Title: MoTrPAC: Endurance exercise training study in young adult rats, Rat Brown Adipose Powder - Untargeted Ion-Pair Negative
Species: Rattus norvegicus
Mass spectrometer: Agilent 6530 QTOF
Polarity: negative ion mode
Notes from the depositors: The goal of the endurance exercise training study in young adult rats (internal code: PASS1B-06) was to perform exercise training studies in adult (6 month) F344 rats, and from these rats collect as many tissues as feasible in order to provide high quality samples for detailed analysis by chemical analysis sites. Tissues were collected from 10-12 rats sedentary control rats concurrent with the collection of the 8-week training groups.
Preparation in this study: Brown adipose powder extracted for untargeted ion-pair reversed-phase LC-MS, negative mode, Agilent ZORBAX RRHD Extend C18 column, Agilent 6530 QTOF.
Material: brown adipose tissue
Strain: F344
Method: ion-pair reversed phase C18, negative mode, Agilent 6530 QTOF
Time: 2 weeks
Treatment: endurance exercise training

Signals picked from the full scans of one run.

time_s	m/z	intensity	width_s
120	592.938	3.4e3	15
120	640.971	3.3e3	16
120	296.901	2.9e3	15
120	627.018	2.7e3	15
120	578.961	2.4e3	9
120	614.986	2.3e3	18
120	514.955	2.3e3	16
120	654.956	2.2e3	9
120	672.943	2.2e3	13
120	469.032	2.1e3	25
121	374.993	9.6e3	19
121	397.004	6.6e3	11
121	478.996	3.7e3	10
121	492.955	3.5e3	12
121	334.976	2.6e3	12
121	674.940	2.4e3	15
121	550.891	2.3e3	15
121	554.984	2.2e3	10
121	632.894	2.2e3	8
121	223.020	2.1e3	25
122	316.979	6.8e3	27
122	250.972	5.5e3	10
122	621.001	4.9e3	15
122	414.978	4.6e3	7
122	510.935	4.2e3	13
122	562.987	3.6e3	23
122	572.965	3.2e3	9
122	315.003	3.0e3	11
122	576.943	2.8e3	21
122	616.931	2.6e3	12
122	732.933	2.4e3	16
122	796.953	2.4e3	7
122	232.870	2.3e3	22
122	650.941	2.1e3	11
122	293.050	2.1e3	8
123	135.032	9.8e3	13
123	480.985	9.3e3	18
123	556.971	9.2e3	18
123	474.968	8.4e3	19
123	375.020	6.7e3	7
123	638.974	5.6e3	17
123	416.976	5.2e3	16
123	143.992	4.8e3	19
123	332.975	4.6e3	11
123	321.019	4.0e3	11
123	387.027	3.8e3	21
123	293.021	3.3e3	8
123	490.965	3.3e3	11
123	720.974	3.1e3	16
123	450.921	3.0e3	12
123	220.008	2.9e3	7
123	318.976	2.8e3	22
123	614.926	2.7e3	18
123	334.973	2.7e3	13
123	532.922	2.7e3	8
123	534.922	2.3e3	18
123	662.982	2.3e3	15
123	232.999	2.3e3	11
123	368.918	2.2e3	8
123	410.946	2.2e3	15
124	398.982	9.5e3	21
124	545.016	5.1e3	16
124	394.962	3.0e3	21
124	252.969	2.5e3	14
124	658.945	2.4e3	19
124	452.922	2.1e3	7
125	400.979	3.7e3	20
125	703.003	2.4e3	17
126	382.013	2.5e3	20
127	442.040	4.3e3	5
127	378.011	3.5e3	4
127	460.014	2.4e3	8
127	438.030	2.2e3	9
128	338.056	8.5e3	10
128	420.059	5.7e3	8
128	262.070	5.2e3	10
129	491.132	6.3e3	10
129	356.029	3.4e3	11
129	449.081	2.5e3	9
130	415.147	5.3e3	9
130	427.102	4.9e3	8
130	392.152	2.6e3	5
130	573.135	2.4e3	9
130	509.106	2.1e3	10
131	383.125	9.3e3	6
131	568.224	4.5e3	8
131	339.164	3.8e3	7
131	405.105	3.5e3	9
131	250.952	3.4e3	9
131	497.150	3.2e3	9
131	429.100	2.8e3	6
131	580.170	2.6e3	7
131	361.141	2.4e3	6
131	108.021	2.3e3	10
131	689.280	2.2e3	6
131	327.063	2.2e3	9
131	504.196	2.1e3	6
132	480.203	1.0e4	7
132	409.129	9.1e3	9
132	436.242	8.6e3	7
132	486.221	8.4e3	7
132	530.192	7.8e3	7
132	562.205	6.9e3	7
132	354.083	6.0e3	9
132	498.174	5.8e3	5
132	448.195	5.4e3	6
132	189.097	5.3e3	8
132	310.150	4.8e3	8
132	683.267	4.6e3	6
132	633.278	4.5e3	7
132	639.297	4.3e3	6
132	536.211	4.2e3	7
132	492.240	2.9e3	6
132	342.173	2.7e3	7
132	548.153	2.6e3	6
132	733.245	2.6e3	6
132	604.241	2.4e3	6
132	507.161	2.3e3	6
132	310.122	2.3e3	7
132	671.324	2.2e3	4
132	704.214	2.1e3	5
133	304.103	1.1e4	10
133	430.224	8.8e3	7
133	469.136	4.0e3	8
133	451.165	3.7e3	8
133	665.303	2.9e3	5
133	520.156	2.6e3	6
133	644.207	2.6e3	6
133	606.180	2.3e3	5
133	622.212	2.3e3	6
133	538.214	2.2e3	4
133	500.171	2.2e3	5
134	457.181	4.2e3	8
134	551.139	3.5e3	11
134	533.168	3.1e3	11
134	386.109	2.3e3	11
134	467.046	2.2e3	14
135	325.042	8.9e3	11
135	236.003	4.5e3	13
135	398.062	3.3e3	12
135	620.121	2.2e3	15
135	588.106	2.1e3	9
136	380.091	3.7e3	13
136	462.093	2.9e3	11
136	480.066	2.9e3	11
136	424.140	2.5e3	18
136	290.944	2.4e3	13
137	556.974	4.1e3	6
137	326.988	3.0e3	14
137	502.048	2.7e3	8
137	616.093	2.3e3	13
137	413.000	2.2e3	4
138	534.086	5.1e3	9
138	463.012	5.0e3	5
138	528.069	4.2e3	6
138	628.045	3.7e3	8
138	458.103	3.4e3	16
138	472.053	3.3e3	27
138	143.992	2.4e3	5
138	482.983	2.2e3	5
139	446.066	4.1e3	26
139	464.038	3.8e3	24
139	218.111	3.6e3	20
139	705.135	3.2e3	15
139	554.055	2.6e3	13
139	625.132	2.5e3	9
139	610.076	2.3e3	13
140	523.156	9.9e3	21
140	541.130	8.0e3	13
140	294.095	7.2e3	25
140	623.133	5.2e3	17
140	535.109	4.7e3	12
140	308.046	3.8e3	13
140	699.117	3.6e3	12
140	547.150	2.6e3	22
140	670.215	2.5e3	19
140	384.145	2.2e3	19
140	758.236	2.2e3	12
141	306.051	9.4e3	15
141	600.250	6.2e3	11
141	676.233	5.2e3	11
141	588.212	4.5e3	9
141	465.145	4.2e3	10
141	617.114	4.0e3	23
141	442.156	3.8e3	14
141	753.330	3.7e3	8
141	517.041	3.6e3	22
141	770.190	2.8e3	12
141	682.257	2.6e3	12
141	61.990	2.6e3	14
141	776.214	2.5e3	9
141	457.125	2.4e3	15
141	611.182	2.3e3	8
141	610.200	2.1e3	8
142	594.230	1.1e4	11
142	270.005	7.1e3	10
142	536.219	6.9e3	8
142	379.120	5.3e3	9
142	677.255	4.7e3	5
142	747.306	4.7e3	9
